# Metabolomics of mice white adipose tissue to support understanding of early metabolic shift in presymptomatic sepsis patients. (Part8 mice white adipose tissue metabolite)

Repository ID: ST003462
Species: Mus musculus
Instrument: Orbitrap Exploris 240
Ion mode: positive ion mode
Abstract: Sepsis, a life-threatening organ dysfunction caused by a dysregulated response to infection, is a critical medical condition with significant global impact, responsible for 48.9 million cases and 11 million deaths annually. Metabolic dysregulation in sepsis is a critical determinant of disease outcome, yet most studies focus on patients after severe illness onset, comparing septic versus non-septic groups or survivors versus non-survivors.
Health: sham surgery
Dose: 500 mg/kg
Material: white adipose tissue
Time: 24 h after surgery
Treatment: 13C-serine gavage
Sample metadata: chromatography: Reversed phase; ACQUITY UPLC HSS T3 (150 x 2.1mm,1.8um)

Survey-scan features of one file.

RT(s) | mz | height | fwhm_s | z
389 | 180.100 | 6.9e4 | 5 | -
389 | 248.900 | 6.3e4 | 66 | -
389 | 243.122 | 5.0e4 | 17 | -
389 | 189.112 | 4.9e4 | 9 | -
390 | 636.160 | 3.5e5 | 2 | -
390 | 635.959 | 2.9e5 | 3 | -
390 | 794.948 | 1.9e5 | 3 | -
390 | 636.360 | 1.8e5 | 3 | -
390 | 794.697 | 1.7e5 | 3 | -
390 | 158.118 | 1.3e5 | 7 | -
390 | 734.309 | 1.3e5 | 3 | -
390 | 530.301 | 1.0e5 | 3 | -
390 | 200.128 | 8.4e4 | 14 | -
390 | 218.139 | 8.1e4 | 4 | -
390 | 179.128 | 8.1e4 | 8 | -
390 | 116.107 | 7.1e4 | 47 | -
390 | 825.845 | 7.0e4 | 3 | -
390 | 734.532 | 5.9e4 | 3 | -
390 | 190.077 | 5.0e4 | 33 | -
391 | 185.078 | 1.9e5 | 3 | -
391 | 145.086 | 1.7e5 | 3 | -
391 | 635.759 | 1.4e5 | 3 | -
391 | 636.561 | 1.0e5 | 3 | -
391 | 209.165 | 5.6e4 | 3 | -
391 | 414.249 | 3.8e5 | 4 | -
391 | 191.128 | 8.9e4 | 6 | -
391 | 175.036 | 5.5e4 | 313 | -
392 | 446.260 | 5.5e5 | 3 | 1
392 | 314.217 | 1.6e5 | 3 | -
392 | 297.191 | 1.5e5 | 3 | -
392 | 99.044 | 1.4e5 | 5 | -
392 | 160.133 | 1.3e5 | 3 | -
392 | 114.128 | 7.5e4 | 3 | -
392 | 287.149 | 6.2e4 | 158 | -
392 | 182.117 | 5.2e4 | 11 | -
393 | 478.241 | 2.4e5 | 3 | -
393 | 418.265 | 1.8e5 | 3 | 1
393 | 217.107 | 1.0e5 | 5 | -
393 | 154.123 | 5.4e4 | 4 | -
393 | 561.364 | 4.9e4 | 3 | -
